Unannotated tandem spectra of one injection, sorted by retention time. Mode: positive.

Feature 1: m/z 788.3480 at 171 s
```
408.1801(100)
262.1115(57)
279.1375(54)
162.0224(39)
333.1475(25)
409.1820(17)
159.0842(14)
403.1583(10)
280.1402(9)
263.1153(8)
410.1802(7)
176.1119(7)
334.1545(5)
404.1617(4)
```

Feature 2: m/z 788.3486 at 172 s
```
408.1801(100)
279.1376(53)
262.1111(51)
162.0222(38)
333.1486(25)
409.1841(17)
403.1581(15)
159.0840(13)
263.1150(7)
280.1406(6)
404.1638(6)
410.1819(6)
405.1651(5)
176.1111(4)
```

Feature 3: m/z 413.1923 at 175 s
```
251.1386(100)
252.1421(17)
187.1238(14)
413.1892(11)
163.0379(11)
131.0472(9)
233.1293(8)
205.1341(6)
136.0767(5)
164.0148(5)
106.0637(4)
163.0745(4)
```

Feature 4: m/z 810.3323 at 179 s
```
408.1806(100)
279.1383(55)
262.1113(45)
162.0224(38)
409.1846(21)
159.0841(15)
333.1483(15)
133.0500(12)
176.1104(9)
280.1416(8)
145.0501(7)
263.1158(6)
410.1827(6)
295.1020(5)
163.0600(5)
259.0843(4)
```

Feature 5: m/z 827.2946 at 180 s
```
425.1424(100)
426.1458(21)
422.1341(18)
```

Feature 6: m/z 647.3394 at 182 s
```
245.1870(100)
86.0965(27)
246.1895(13)
199.1820(6)
132.1022(5)
```

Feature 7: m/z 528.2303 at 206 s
```
220.1198(100)
152.0571(34)
164.0577(31)
382.1738(18)
221.1210(14)
86.0965(5)
131.0499(4)
149.0609(4)
```

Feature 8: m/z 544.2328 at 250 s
```
149.0602(100)
205.1222(27)
150.0635(10)
308.0919(7)
206.1271(4)
```

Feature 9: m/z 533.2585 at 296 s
```
533.2563(100)
435.1490(42)
436.1501(10)
289.0927(9)
331.1024(8)
349.1117(8)
387.1986(3)
475.2563(2)
350.1144(2)
```

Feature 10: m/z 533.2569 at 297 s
```
533.2549(100)
435.1482(45)
436.1528(18)
289.0898(16)
349.1110(12)
475.2641(6)
331.0983(6)
133.0498(6)
145.0504(5)
127.0347(3)
```

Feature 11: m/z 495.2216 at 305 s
```
289.0541(100)
463.1947(14)
290.0604(11)
175.1474(9)
245.0613(8)
495.2228(5)
464.2039(5)
119.0858(5)
116.0161(4)
```

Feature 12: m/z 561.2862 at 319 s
```
561.2883(100)
463.1807(46)
349.1110(20)
331.1039(11)
464.1875(10)
317.1228(7)
289.0874(3)
350.1129(2)
318.1263(2)
415.2256(2)
```

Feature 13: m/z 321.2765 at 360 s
```
209.1510(100)
321.2786(13)
210.1516(12)
```

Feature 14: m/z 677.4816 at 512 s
```
677.4825(100)
203.0560(5)
```

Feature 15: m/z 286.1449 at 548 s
```
201.0560(100)
135.0433(48)
143.0481(22)
286.1437(17)
171.0450(17)
202.0586(14)
115.0560(11)
173.0554(6)
159.0448(6)
112.0761(5)
138.0908(5)
```

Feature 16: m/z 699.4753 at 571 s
```
699.4770(100)
601.5236(9)
203.0541(7)
577.5189(7)
447.2896(7)
365.1007(6)
575.5170(6)
```

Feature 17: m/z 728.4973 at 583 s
```
728.4955(100)
603.5355(28)
601.5213(14)
604.5375(11)
599.5044(8)
365.1002(8)
505.3324(6)
726.5153(6)
148.9970(6)
265.2509(6)
679.4510(5)
186.1264(5)
157.1015(5)
339.2834(5)
```

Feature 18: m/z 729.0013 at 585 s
```
729.0024(100)
603.5354(37)
727.4907(30)
604.5314(22)
337.1049(19)
148.9976(12)
447.2928(8)
601.5212(8)
339.2921(7)
186.1182(6)
621.4123(6)
```

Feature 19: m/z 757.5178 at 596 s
```
184.0735(100)
757.5195(43)
185.0768(7)
```

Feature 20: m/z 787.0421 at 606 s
```
184.0741(100)
787.0412(64)
659.6015(7)
185.0782(6)
660.6042(6)
785.5255(5)
```

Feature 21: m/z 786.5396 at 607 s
```
184.0730(100)
786.5377(73)
185.0770(7)
659.5942(6)
```

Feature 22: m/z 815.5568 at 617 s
```
815.5584(100)
505.3340(6)
365.1059(6)
737.5138(5)
563.3730(5)
679.4636(4)
157.1021(4)
337.1022(4)
687.6432(4)
447.2822(3)
203.0532(3)
389.2415(3)
273.1892(3)
621.4172(3)
```

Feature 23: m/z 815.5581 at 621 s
```
815.5592(100)
284.8142(5)
621.4188(5)
563.3674(5)
117.0905(5)
203.0504(4)
157.1049(4)
505.3328(4)
447.2948(3)
795.5483(3)
186.1248(3)
389.2480(3)
679.4464(2)
737.4971(2)
206.1398(2)
```

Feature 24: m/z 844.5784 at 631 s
```
844.5789(100)
365.1055(8)
117.0916(7)
563.3787(4)
157.1082(4)
447.2904(4)
203.0566(4)
186.1223(4)
679.4495(4)
737.4907(3)
795.5453(3)
505.3297(3)
175.1350(3)
331.2158(3)
715.6583(2)
99.0781(2)
621.4205(2)
233.1766(2)
```

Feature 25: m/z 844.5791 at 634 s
```
844.5815(100)
203.0519(6)
365.1047(5)
447.2971(4)
186.1200(3)
621.4146(3)
505.3453(3)
117.0909(3)
737.5001(3)
795.5506(3)
389.2561(3)
679.4559(2)
599.5034(2)
190.8986(2)
```

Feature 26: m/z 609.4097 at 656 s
```
609.4117(100)
203.0532(37)
505.3413(10)
607.5392(8)
365.1094(7)
563.3694(6)
190.8999(5)
```

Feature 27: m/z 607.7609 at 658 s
```
203.0558(100)
365.1070(51)
467.3067(38)
445.2735(26)
605.4237(26)
```

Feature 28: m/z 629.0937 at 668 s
```
629.0922(100)
563.3871(6)
505.3429(6)
365.1093(6)
389.2569(5)
```

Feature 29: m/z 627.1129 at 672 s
```
624.0348(100)
389.2582(33)
409.2640(22)
365.1061(21)
117.0916(19)
380.2473(18)
563.3812(18)
625.0286(16)
447.2888(15)
467.8094(15)
505.3374(13)
554.8779(13)
621.4033(12)
```

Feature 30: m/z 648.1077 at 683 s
```
648.1038(100)
365.1053(8)
438.2883(8)
203.0527(7)
331.2096(5)
447.2931(5)
621.4172(4)
337.1068(4)
117.0948(4)
```

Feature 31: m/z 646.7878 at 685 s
```
389.2527(100)
467.3128(99)
365.1054(93)
447.2888(93)
563.3802(85)
505.3446(81)
621.4244(75)
409.2687(70)
371.2375(54)
337.1061(54)
203.0510(51)
157.1028(50)
```

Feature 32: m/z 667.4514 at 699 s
```
667.4465(100)
365.1071(6)
651.7679(5)
203.0554(4)
87.0439(4)
481.3083(4)
423.2681(4)
409.2599(4)
452.2818(3)
621.4133(3)
591.3676(3)
651.4219(3)
438.2898(3)
467.3087(3)
380.7474(3)
233.1745(3)
157.1075(3)
496.3321(3)
417.2419(3)
475.2933(3)
652.4528(3)
481.8092(3)
```

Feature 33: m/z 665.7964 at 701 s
```
371.2413(100)
651.4382(85)
409.2693(81)
438.2888(76)
365.0999(72)
651.7798(67)
389.2525(64)
591.3722(56)
563.3788(56)
525.3538(54)
394.2427(53)
417.2457(52)
359.2066(50)
447.2896(50)
663.7585(49)
158.9648(49)
380.2502(47)
510.8204(44)
313.1986(39)
```

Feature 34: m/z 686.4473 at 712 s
```
686.4500(100)
365.1048(7)
649.4217(7)
591.3770(7)
683.4395(6)
475.2916(6)
481.2993(6)
671.4484(5)
533.3365(4)
394.7397(4)
510.3246(4)
684.4493(4)
365.2356(4)
452.2884(4)
650.4218(4)
```

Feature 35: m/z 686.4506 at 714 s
```
686.4483(100)
475.2882(7)
417.2408(5)
671.1239(5)
533.3284(4)
423.2649(4)
683.4507(4)
591.3834(4)
394.2424(4)
452.7891(3)
649.4021(3)
365.2190(3)
670.7952(3)
671.4355(3)
```

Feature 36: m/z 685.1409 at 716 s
```
481.3041(100)
423.2657(99)
671.1141(88)
591.3755(85)
475.2855(69)
452.2864(63)
417.2489(51)
670.7830(50)
525.3611(48)
87.0447(47)
467.3147(43)
649.4031(42)
559.5234(39)
671.7746(38)
```

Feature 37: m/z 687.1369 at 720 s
```
687.1365(100)
685.4347(17)
447.2885(6)
467.3076(5)
505.3439(5)
559.5152(4)
389.2518(4)
409.2669(4)
525.3537(4)
380.2468(3)
496.3340(3)
438.2924(3)
680.4610(3)
671.1283(3)
554.3669(3)
351.2285(3)
390.2585(2)
```

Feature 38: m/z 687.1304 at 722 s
```
687.1356(100)
685.4352(16)
467.3091(5)
438.2832(4)
380.2449(4)
505.3305(3)
583.3959(3)
351.2228(3)
621.4152(3)
496.3253(3)
497.3281(3)
679.4775(3)
447.2990(3)
525.3554(3)
87.0427(2)
409.2674(2)
186.1251(2)
233.1764(2)
563.3544(2)
175.1363(2)
409.7618(2)
667.1017(2)
```

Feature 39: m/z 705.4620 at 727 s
```
705.4667(100)
481.3050(12)
417.2471(11)
690.4599(9)
686.8013(8)
533.3362(8)
650.4246(8)
649.4035(8)
365.2259(7)
394.7512(7)
475.2892(6)
258.1663(6)
```

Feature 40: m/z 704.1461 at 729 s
```
394.2438(100)
158.9653(97)
365.1156(91)
539.3534(89)
690.1238(87)
481.3000(85)
690.4615(63)
575.4911(61)
510.3337(58)
475.2920(56)
87.0451(50)
203.0562(50)
539.8611(49)
423.2653(48)
```

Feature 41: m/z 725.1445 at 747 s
```
725.1479(100)
148.9958(14)
597.4884(11)
723.4932(10)
200.1219(10)
365.2259(9)
591.3661(9)
365.1065(8)
649.4149(7)
423.2670(6)
394.2356(6)
452.7743(6)
685.4340(6)
709.4869(6)
481.3082(6)
600.4977(6)
706.4837(5)
577.5208(5)
599.5026(5)
```

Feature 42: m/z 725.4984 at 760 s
```
725.4949(100)
148.9972(17)
685.4432(11)
365.1062(11)
723.4930(9)
575.4988(8)
597.4874(8)
438.2907(7)
599.4862(6)
621.4213(5)
```

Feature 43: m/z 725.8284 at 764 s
```
725.8311(100)
148.9927(16)
685.4349(11)
723.4982(10)
597.4925(7)
409.2687(6)
365.1068(6)
599.5031(5)
389.2531(5)
575.5008(5)
157.1068(5)
```

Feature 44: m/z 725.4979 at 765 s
```
725.4963(100)
148.9973(27)
723.4960(13)
496.3281(7)
685.4272(7)
597.4846(6)
598.4878(6)
409.2681(5)
467.8120(5)
452.2852(4)
```

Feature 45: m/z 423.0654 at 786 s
```
365.1049(100)
203.0531(57)
366.1102(14)
185.0436(14)
204.0565(9)
154.9689(8)
158.9664(7)
90.9751(5)
184.8911(5)
```

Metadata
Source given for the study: food metagenome
MS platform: maXis
Study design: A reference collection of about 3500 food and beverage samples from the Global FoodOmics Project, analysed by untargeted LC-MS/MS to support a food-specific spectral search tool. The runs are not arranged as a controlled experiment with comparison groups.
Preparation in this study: Ethanol extraction of food and beverage samples; C18 reversed-phase UHPLC; Bruker maXis Impact Q-TOF; positive polarity LC-MS/MS with ramped collision energies.
This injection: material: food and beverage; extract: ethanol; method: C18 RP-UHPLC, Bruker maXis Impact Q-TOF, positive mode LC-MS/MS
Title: Global Foodomics dataset 3500
Repository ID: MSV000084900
